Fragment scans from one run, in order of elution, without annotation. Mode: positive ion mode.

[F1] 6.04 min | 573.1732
Mass	relative abundance
89.0579	390
101.0617	414
129.0936	337
133.0853	698
134.0887	337
195.0594	475
217.0408	333
227.0643	358
249.1910	485
307.2282	386
309.2793	999
419.8298	421
429.8401	393
437.8014	393
549.3339	372
556.8190	446
561.0660	450
571.3130	468

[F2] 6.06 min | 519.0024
Mass	relative abundance
184.0777	153
201.0953	208
289.1736	167
334.1816	145
339.3097	200
341.2679	147
362.1764	170
404.4934	149
423.2775	289
451.4974	245
451.9835	192
463.7645	147
474.9388	185
489.4802	238
498.5006	188
507.4949	999
509.9905	147
517.3480	154

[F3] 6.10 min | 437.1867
Mass	relative abundance
221.1174	68
223.1307	73
230.9073	96
243.1600	189
261.1700	204
287.1860	74
305.2010	135
332.4012	62
341.2653	123
357.2377	82
375.2362	228
383.1564	97
384.3321	73
401.1786	76
419.1833	160
420.1797	102
421.2274	70
437.1878	999

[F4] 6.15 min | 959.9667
Mass	relative abundance
203.0903	145
327.0208	145
443.2083	206
503.1904	191
546.0625	218
569.7284	159
609.8547	189
668.3622	201
701.7861	264
717.1131	166
762.8957	184
805.1486	235
829.2958	191
831.7789	152
900.7418	179
901.4975	223
920.5240	149
959.9601	999

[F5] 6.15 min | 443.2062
Mass	relative abundance
89.0595	137
129.0584	137
161.1180	159
195.1247	171
230.9305	157
280.9286	182
285.2011	173
339.9827	137
341.2580	136
363.3119	999
364.3188	161
365.1466	201
419.1804	540
419.2784	142
422.1824	151
437.1838	456
438.1958	130
443.2048	784

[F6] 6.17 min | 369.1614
Mass	relative abundance
77.0211	176
154.1306	181
154.9327	163
155.9357	154
165.1481	140
190.9532	318
203.1576	111
250.9354	118
282.2799	128
309.1995	154
317.1592	154
333.1459	154
344.8814	121
351.1480	161
353.1837	156
355.1793	180
367.2122	152
369.1612	999

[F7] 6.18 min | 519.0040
Mass	relative abundance
103.0753	178
177.1147	201
227.0021	165
277.9438	181
283.1692	160
293.2018	188
309.2832	178
336.9095	193
399.6817	170
407.4844	158
498.3364	155
498.4890	191
498.5205	327
498.9924	153
507.5007	999
508.0185	205
516.2836	196
517.3746	228

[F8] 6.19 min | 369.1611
Mass	relative abundance
82.8725	57
136.9199	173
154.0139	59
172.9389	55
174.9400	87
190.9497	93
208.9611	58
237.2094	56
271.1994	154
289.1991	75
308.9142	71
322.3105	70
335.1302	72
350.1907	86
351.1413	81
367.2517	68
367.3676	103
369.1638	999

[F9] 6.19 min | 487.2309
Mass	relative abundance
133.0833	32
173.0809	32
208.1174	29
233.0700	43
266.9529	37
291.8935	48
307.2197	38
330.3030	39
365.3614	35
367.2810	61
377.8775	41
380.8929	36
391.0175	43
430.0050	66
459.9838	35
469.1768	37
485.1981	56
487.2337	999

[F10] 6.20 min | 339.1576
Mass	relative abundance
142.9384	277
209.0647	84
222.1656	105
223.1324	30
296.2935	127
337.1071	165
337.3427	101
339.1602	999

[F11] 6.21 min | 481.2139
Mass	relative abundance
169.0024	28
241.1542	19
242.1448	21
243.1662	44
254.9762	24
287.2029	22
305.1973	32
306.2068	22
311.8316	25
331.2143	43
349.2260	20
375.2434	36
399.2390	24
401.2610	73
404.3528	22
408.8165	19
419.2645	124
481.2139	999

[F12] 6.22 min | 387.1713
Mass	relative abundance
136.9260	267
137.1307	122
154.9290	154
178.8916	200
190.9460	122
208.9552	150
210.9805	170
263.1617	170
280.1322	211
352.1504	141
367.1360	126
369.1623	999
370.1705	280
370.8883	124
371.1571	163
379.0027	135
385.1921	130
387.1759	934

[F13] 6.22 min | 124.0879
Mass	relative abundance
123.1015	271
124.0841	999

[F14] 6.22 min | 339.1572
Mass	relative abundance
142.9339	250
145.0464	227
154.0537	177
197.0458	148
228.2108	150
233.0753	136
281.1362	157
296.2929	538
337.1056	479
339.1582	999

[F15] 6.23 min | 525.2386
Mass	relative abundance
133.0847	59
225.1489	31
233.0745	33
251.0825	102
261.1716	37
269.1887	50
283.1749	33
301.9054	28
309.2825	46
331.2166	53
349.2203	30
370.6856	31
375.2412	71
401.2549	43
445.2851	109
446.2884	50
523.3187	29
525.2416	999

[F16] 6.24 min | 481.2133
Mass	relative abundance
117.0922	300
133.0863	282
173.1253	271
193.1161	193
243.1750	268
244.1746	196
281.1208	204
315.1464	276
329.8848	337
373.7578	248
385.8161	279
400.9390	207
402.2621	199
441.2249	248
461.2531	322
465.2736	202
469.8295	227
481.2175	999

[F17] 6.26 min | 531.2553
Mass	relative abundance
85.1005	42
87.0432	49
133.0929	55
137.0116	42
216.1487	36
235.8960	40
261.1293	51
265.1637	35
311.8771	35
411.3202	42
451.3562	65
498.5020	39
503.9352	51
507.5008	40
509.8007	48
529.2238	46
529.2682	37
531.2587	999

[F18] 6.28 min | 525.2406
Mass	relative abundance
189.0505	31
207.0075	23
233.0685	42
243.1608	43
243.1807	23
251.0803	27
259.0843	26
261.1705	27
305.1993	23
311.8695	22
313.1987	37
330.8546	22
401.2592	35
419.2627	37
445.2852	105
446.2816	30
519.5146	24
525.2440	999

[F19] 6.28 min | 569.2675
Mass	relative abundance
177.1188	45
207.0551	46
233.0717	116
239.1507	47
251.0910	54
309.2794	99
323.8220	39
331.2189	120
347.2342	39
357.2265	62
419.2645	52
445.2765	46
453.2657	44
489.3136	148
490.3166	39
552.1917	45
567.2153	39
569.2672	999

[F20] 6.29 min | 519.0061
Mass	relative abundance
89.0603	125
137.0624	123
233.0764	156
259.0870	209
266.9461	123
295.1731	126
299.0446	158
388.1822	125
395.4782	132
419.2770	153
432.8118	123
460.3191	117
461.2263	146
488.9594	127
507.4938	999
508.4973	177
517.3787	307
519.0060	143

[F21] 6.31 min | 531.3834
Mass	relative abundance
89.0593	36
168.9798	40
177.1164	41
177.9861	32
229.9199	35
265.0464	37
266.1779	30
271.9314	34
283.1720	57
339.9721	37
415.3369	36
451.3626	78
498.5075	44
500.7978	46
507.4964	45
510.5319	34
512.4462	30
531.3867	999

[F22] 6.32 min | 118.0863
Mass	relative abundance
101.0814	64
101.2247	162
118.0865	999

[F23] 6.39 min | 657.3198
Mass	relative abundance
83.0198	172
113.0598	218
133.0986	180
233.0732	268
354.8260	193
361.2968	172
369.3619	295
384.2678	166
405.3409	255
443.7903	218
454.5151	193
507.9977	199
561.3973	425
577.3661	262
602.4117	165
619.3802	166
639.4133	266
657.3117	999

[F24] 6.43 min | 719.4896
Mass	relative abundance
177.1089	19
280.0734	26
430.0709	29
434.2297	38
437.2388	20
441.3280	20
459.2582	18
469.8549	24
522.2906	17
560.2415	18
562.6556	21
587.7753	20
588.3555	24
596.2575	17
694.7622	24
709.7056	19
716.5376	25
719.4875	999

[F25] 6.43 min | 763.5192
Mass	relative abundance
260.9210	35
283.1741	49
293.0660	39
297.1875	48
297.2938	43
369.1942	54
387.2109	46
393.8096	62
480.0372	57
483.2598	43
510.2913	45
565.0142	46
574.2922	53
600.7572	52
623.9512	45
760.4326	45
760.9986	65
763.5167	999

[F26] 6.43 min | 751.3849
Mass	relative abundance
166.0915	106
185.1322	85
190.1171	93
237.1276	93
239.1025	112
359.2119	99
426.3123	108
499.8787	86
514.1363	100
548.8214	110
553.0152	103
599.9542	167
631.4385	104
650.4589	96
651.4713	138
721.9332	104
743.5569	147
751.3877	999

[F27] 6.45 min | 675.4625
Mass	relative abundance
227.2058	52
255.2369	42
269.2473	51
287.1576	49
289.0328	61
337.1001	41
393.2080	73
418.4018	75
462.7823	47
466.9695	41
470.3545	47
472.3469	50
546.2189	73
599.1310	44
606.3448	41
637.4266	41
673.8787	39
675.4664	999

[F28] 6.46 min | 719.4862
Mass	relative abundance
100.9926	210
133.0887	278
177.1176	229
197.1387	278
222.9795	261
233.0724	210
246.1102	250
344.8466	214
349.1746	257
392.8554	245
453.1885	207
565.8650	254
582.1636	271
676.9865	221
700.2958	231
717.5475	231
717.6787	266
719.4911	999

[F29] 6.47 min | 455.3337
Mass	relative abundance
218.9369	63
291.0407	75
308.9263	69
334.3097	121
339.2283	69
347.1364	72
371.2245	86
371.8320	89
376.1729	62
405.8435	81
406.4784	73
409.9662	64
435.1822	83
435.8436	55
440.7641	83
441.3177	73
453.3097	99
455.3333	999

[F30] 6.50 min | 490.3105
Mass	relative abundance
85.1010	107
89.0614	117
133.0845	173
205.1516	126
217.1013	96
222.9708	95
254.1356	89
257.2480	123
333.1917	89
378.2144	90
393.2367	115
432.8365	98
457.8645	126
479.8214	117
487.2984	110
487.8059	171
488.7390	89
490.3099	999

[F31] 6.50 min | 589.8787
Mass	relative abundance
103.0757	95
133.0859	133
147.1012	177
159.0659	102
225.1858	83
227.2036	999
228.2040	260
303.1193	76
303.1742	103
451.9919	103
468.2775	94
507.7810	80
508.2690	109
523.2279	88
577.8017	87
587.2831	84
587.3181	112
587.4109	91

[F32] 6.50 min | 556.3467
Mass	relative abundance
89.0637	59
103.0767	76
123.0404	75
133.0859	93
147.0974	98
161.1108	56
227.1995	999
227.2544	63
228.2138	50
229.2121	91
232.1280	63
247.0654	80
408.8546	66
422.3461	50
433.2083	55
518.7913	70
524.8011	59
556.3477	290

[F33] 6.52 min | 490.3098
Mass	relative abundance
97.1016	44
117.0895	50
133.0877	70
149.0991	39
163.1477	49
177.1126	76
213.2229	83
232.1262	54
235.8555	42
279.0221	45
283.1719	60
388.2699	43
395.2240	56
395.7297	42
487.2938	56
487.8079	129
488.3005	40
490.3134	999

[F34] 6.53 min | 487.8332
Mass	relative abundance
95.0838	575
133.0857	999
161.1170	784
285.0933	588
319.1324	563
334.1602	607
334.2230	512
346.3115	613
381.8560	759
395.2252	841
410.4622	714
438.9316	696
442.2398	518
476.1481	834
479.8170	594
479.8518	683
486.2841	721
487.8300	531

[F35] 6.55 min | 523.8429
Mass	relative abundance
89.0603	44
177.1095	36
205.0320	40
206.1436	33
227.2014	999
228.2054	147
320.9845	33
324.2072	33
342.2039	37
353.2310	31
356.7959	40
378.2168	30
405.2042	33
450.2630	37
475.3289	38
499.4440	32
507.5048	31
521.2597	41

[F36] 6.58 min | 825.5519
Mass	relative abundance
281.2470	658
283.1780	593
347.1686	625
347.9228	763
410.2277	585
475.8154	544
557.2278	625
588.2571	642
626.3787	601
658.4907	804
695.3426	585
697.7303	617
723.4897	715
752.2377	886
797.9694	609
817.7505	999
823.4620	747
823.6599	828

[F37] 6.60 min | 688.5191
Mass	relative abundance
133.0905	55
301.2741	50
341.1559	64
345.3036	56
385.1871	60
453.2418	53
479.7937	68
483.9944	63
488.8148	104
505.9461	64
520.2689	67
555.7583	62
560.0804	74
619.7469	61
658.4120	54
671.4994	169
673.5248	53
688.5185	999

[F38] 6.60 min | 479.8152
Mass	relative abundance
87.0466	104
133.0866	120
147.1058	91
177.1208	79
183.1779	86
203.0951	205
217.1195	86
227.1990	999
228.1951	77
255.2345	170
259.1510	83
278.2444	77
284.9236	91
334.1944	124
390.8769	109
397.2162	85
442.8226	105
463.0508	135

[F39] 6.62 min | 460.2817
Mass	relative abundance
182.0901	110
215.0274	132
227.1720	160
227.2032	258
228.2049	288
283.2598	119
317.1714	125
330.7149	157
333.2382	100
394.8301	109
416.8348	112
427.8345	104
442.2289	160
451.2529	104
457.3196	440
457.7745	255
458.3139	329
460.2818	999

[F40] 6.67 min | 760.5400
Mass	relative abundance
227.2003	999
228.2021	133
341.2245	23
760.5410	780

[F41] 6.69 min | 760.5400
Mass	relative abundance
107.0910	99
193.1251	96
209.1436	92
221.0691	126
227.1987	999
233.0456	92
255.2289	114
341.2090	159
383.1858	96
412.8499	100
507.3190	122
549.2838	154
554.3854	93
650.1762	130
717.8995	113
756.0701	127
758.4917	147
760.5432	959

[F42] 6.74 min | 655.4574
Mass	relative abundance
103.0738	50
114.0600	43
133.0840	53
147.0983	92
227.2004	999
228.2047	121
253.1892	62
255.2324	68
271.2238	47
289.2380	49
327.1999	42
333.1902	43
359.2846	67
398.0377	49
414.1964	65
631.1849	52
653.4431	242
655.4562	65

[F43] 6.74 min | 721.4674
Mass	relative abundance
103.0802	220
133.0849	204
249.1903	179
274.1748	293
283.2643	575
309.2852	173
325.8638	218
521.4155	335
552.7747	324
588.7527	209
604.5304	206
621.8903	273
635.8986	254
652.3314	332
665.3224	181
680.5525	622
685.6974	184
721.4603	999

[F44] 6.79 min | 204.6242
Mass	relative abundance
97.1048	408
101.0587	483
119.0064	441
130.9990	999
142.9884	333
167.0157	361

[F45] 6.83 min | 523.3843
Mass	relative abundance
113.1378	103
145.1218	88
163.1311	77
177.1105	116
217.9614	80
227.1973	999
228.2027	586
289.2303	115
289.2566	74
448.8075	74
492.7759	73
498.4969	82
499.9851	77
503.2559	77
507.5009	136
520.8216	80
521.1779	82
521.3604	85

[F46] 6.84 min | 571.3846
Mass	relative abundance
89.0599	104
177.0871	85
177.1095	202
251.1557	90
253.9122	80
291.1090	68
325.0826	91
415.3411	66
435.0972	71
435.4440	87
445.1472	63
458.8334	98
460.8213	89
531.5005	82
568.2411	96
569.3992	153
569.8825	123
571.3814	999

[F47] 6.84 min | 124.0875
Mass	relative abundance
88.9509	97
124.0870	999

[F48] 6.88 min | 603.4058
Mass	relative abundance
112.9984	80
133.0896	60
163.0772	49
207.0974	49
226.8583	59
243.9197	52
343.2195	49
364.8137	54
407.3017	65
408.9556	66
447.2818	50
490.7649	40
531.3233	42
547.0919	45
565.3425	41
601.0287	75
601.4172	108
603.4083	999

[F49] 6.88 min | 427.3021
Mass	relative abundance
142.9399	49
182.1325	57
268.1993	70
281.1789	50
311.2916	37
311.8803	60
317.2214	54
331.8779	68
337.2093	34
355.2206	35
356.8698	38
365.3143	32
369.8661	67
374.2247	37
385.2124	58
385.8665	60
387.1834	57
427.3065	999

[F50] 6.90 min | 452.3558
Mass	relative abundance
97.1010	26
103.0753	42
117.0237	30
133.0830	29
176.1583	32
227.2022	999
228.2055	76
229.8515	29
327.1978	32
363.2046	32
372.8730	27
380.8441	32
397.3183	30
419.1715	27
434.3385	34
435.3286	37
446.9394	41
452.3582	264

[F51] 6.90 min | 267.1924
Mass	relative abundance
131.0001	162
194.9085	199
232.9602	131
244.9376	153
251.1529	142
267.1904	999

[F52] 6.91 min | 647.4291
Mass	relative abundance
159.1002	28
173.1360	25
177.1170	37
217.1820	24
223.1563	25
269.2495	182
270.1715	25
281.2469	108
331.1534	27
333.1911	25
391.3199	31
395.2017	24
434.3185	25
577.8010	31
581.3843	27
591.9900	25
645.4078	27
647.4327	999

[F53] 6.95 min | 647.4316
Mass	relative abundance
269.2462	17
342.8837	17
364.9626	17
375.1938	19
391.1962	32
391.7337	28
392.1939	18
423.9285	15
445.2040	17
452.7907	15
473.2444	19
497.2442	22
505.7692	15
634.8385	16
645.0175	14
645.0432	16
645.7744	19
647.4340	999

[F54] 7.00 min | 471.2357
Mass	relative abundance
117.0919	85
142.9399	70
153.1343	59
166.1274	49
190.2050	62
195.1248	41
261.0381	44
297.2783	51
323.8813	72
347.2453	44
368.2807	44
390.9901	40
391.3420	202
392.2691	51
461.2692	39
469.2752	63
469.3052	74
471.2380	999

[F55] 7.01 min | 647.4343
Mass	relative abundance
85.1019	17
117.0907	18
217.1275	20
255.2303	121
269.2565	22
270.2615	25
300.2588	16
327.2102	22
380.8936	20
422.7969	16
440.9149	22
454.3560	19
547.7839	21
565.2155	17
628.7334	16
645.4550	63
645.9311	17
647.4340	999

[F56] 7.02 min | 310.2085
Mass	relative abundance
179.0609	74
182.1010	99
187.0587	26
205.0676	93
207.0609	103
210.9381	93
233.0697	43
237.0624	113
237.1043	82
238.1499	215
238.9180	91
268.9083	112
274.1848	300
277.2165	113
289.1570	114
290.8908	81
291.1297	51
310.2074	999

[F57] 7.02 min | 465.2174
Mass	relative abundance
163.0042	446
223.0648	974
253.1796	426
271.1935	396
285.0098	999
285.1708	558
299.0690	933
305.8369	502
310.3170	375
315.2267	451
355.0646	436
369.3002	421
383.3140	467
401.2542	421
435.2197	416
441.2571	649
454.7717	588
465.2216	974

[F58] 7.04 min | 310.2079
Mass	relative abundance
141.9826	24
163.0291	39
174.1000	50
187.0658	32
210.1291	15
235.0673	43
237.1402	50
270.0974	32
273.1328	23
274.1728	186
275.1892	44
277.1311	79
277.2255	46
279.1726	33
289.1346	41
291.1403	27
305.0856	31
310.2081	999

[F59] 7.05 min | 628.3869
Mass	relative abundance
133.0940	49
141.1160	48
201.0815	73
255.2334	280
256.2386	127
283.2773	62
325.2064	49
334.1861	58
421.2416	50
457.2957	48
514.7842	49
545.3966	110
592.3773	50
613.2148	53
625.3817	79
625.9022	105
626.3950	102
628.3866	999

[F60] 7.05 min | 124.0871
Mass	relative abundance
105.0003	23
124.0873	999

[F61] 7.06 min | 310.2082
Mass	relative abundance
165.0916	104
201.1128	111
202.1157	70
203.0547	117
205.0744	54
219.0943	61
238.1531	52
257.1144	84
259.8670	66
274.1783	331
277.1302	51
289.1310	84
291.1481	55
297.1068	67
310.2100	999

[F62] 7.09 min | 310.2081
Mass	relative abundance
139.0709	143
147.0334	83
165.0442	45
169.1269	101
176.0929	70
183.0553	95
193.1201	108
202.1197	134
210.1189	162
218.8670	83
236.0725	113
249.0973	78
269.2811	86
274.1790	349
291.1437	122
293.1249	61
308.1923	66
310.2071	999

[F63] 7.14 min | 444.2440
Mass	relative abundance
137.9780	94
140.0332	176
149.1299	100
173.1312	153
183.1145	93
198.1266	87
225.2386	41
297.2101	109
306.0803	102
346.6788	119
350.8899	132
363.2188	62
366.2301	102
390.2903	93
425.3861	153
435.2202	73
440.1436	82
444.2390	999

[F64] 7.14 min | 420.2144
Mass	relative abundance
140.0381	999
215.0619	168
283.0796	191
403.1003	98
406.2417	106
406.2985	891
406.9069	38
407.2537	57
407.2961	96
407.8596	68

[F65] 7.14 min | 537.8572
Mass	relative abundance
90.0646	46
109.1006	43
117.0925	53
147.1014	101
209.1987	50
219.1259	65
255.2330	999
256.2364	198
256.2651	38
311.3033	58
337.2862	46
399.2369	42
406.2944	57
453.2428	95
457.3521	74
512.1110	44
523.4643	49
537.8528	54

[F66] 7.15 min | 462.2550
Mass	relative abundance
133.1024	15
151.1093	15
165.1144	14
177.1096	34
189.1297	13
213.0805	15
278.1932	19
325.1342	13
368.2779	16
444.2453	586
444.7336	13
445.2480	127
445.5190	15
446.2569	43
447.2770	12
453.2518	19
460.2980	254
462.2565	999

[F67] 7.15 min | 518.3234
Mass	relative abundance
143.1013	37
204.9490	35
212.2186	36
213.9763	37
253.2692	34
255.2308	999
256.2374	192
292.0135	39
333.1843	62
337.2374	42
343.2831	39
361.2279	37
378.2160	44
450.2552	122
478.2314	55
503.2583	42
510.2506	36
518.3212	651

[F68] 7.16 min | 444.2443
Mass	relative abundance
87.0470	70
89.0771	74
111.1149	66
131.0708	73
193.9797	57
213.9997	63
246.0113	60
247.0766	61
248.0123	57
250.0212	92
270.0332	52
346.1473	60
369.2702	78
391.1715	54
430.8889	68
441.3609	61
442.3188	53
444.2433	999

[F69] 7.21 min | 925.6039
Mass	relative abundance
175.9860	25
255.2290	30
299.9331	28
433.9437	28
450.2628	24
565.9764	50
677.9811	119
678.9749	40
789.9811	85
790.9946	49
921.5562	26
921.6554	36
922.0086	999
922.5919	28
922.6696	31
923.0126	410
924.0115	76
925.6060	981

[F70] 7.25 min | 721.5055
Mass	relative abundance
175.0894	22
179.1032	14
219.2101	18
227.0579	19
283.2582	38
305.1892	16
311.2897	31
319.1468	15
323.1269	19
373.3039	15
437.2807	17
453.3425	15
463.2432	15
525.3043	14
586.2240	20
718.4377	18
719.4634	17
721.5065	999

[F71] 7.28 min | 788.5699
Mass	relative abundance
103.0779	72
123.1161	24
135.1026	21
162.0185	139
191.1272	25
255.2330	986
256.2371	181
300.2684	25
331.1692	20
407.2954	21
428.2817	364
429.2914	46
429.3338	20
430.2745	24
462.2565	23
560.8306	22
587.3467	24
788.5716	999

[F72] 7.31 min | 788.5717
Mass	relative abundance
162.0190	347
175.1319	105
205.0299	137
255.2309	999
283.2660	137
309.2785	179
376.2595	105
384.1978	148
406.2846	105
416.3373	105
428.2859	633
429.2740	140
500.3080	101
614.9670	109
699.6554	101
738.9106	131
786.4763	195
788.5777	739

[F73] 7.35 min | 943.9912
Mass	relative abundance
171.1080	118
261.1739	96
271.1729	84
309.2807	86
357.1695	62
450.2590	92
475.2989	88
519.2932	71
533.1844	69
577.2535	87
590.1735	67
682.5971	67
754.7068	91
780.6613	90
892.2581	74
923.4844	74
942.4656	124
943.9962	999

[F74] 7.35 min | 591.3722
Mass	relative abundance
196.0919	146
235.0905	93
259.1245	103
283.2630	481
284.2628	136
309.2753	132
361.2860	150
362.8759	104
368.8688	92
438.2285	87
441.2817	96
450.2664	233
451.2708	137
481.2568	91
571.3045	125
588.3481	124
589.4034	186
591.3804	999

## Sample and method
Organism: Homo sapiens
Instrument: maXis
Preparation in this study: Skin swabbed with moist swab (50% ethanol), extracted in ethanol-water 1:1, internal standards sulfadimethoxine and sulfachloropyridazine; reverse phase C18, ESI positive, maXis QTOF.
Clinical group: healthy
Extract: ethanol-water 1:1
Material: facial skin swab
Method: C18 reverse phase, ESI positive, maXis
Title: Shiseido skin samples
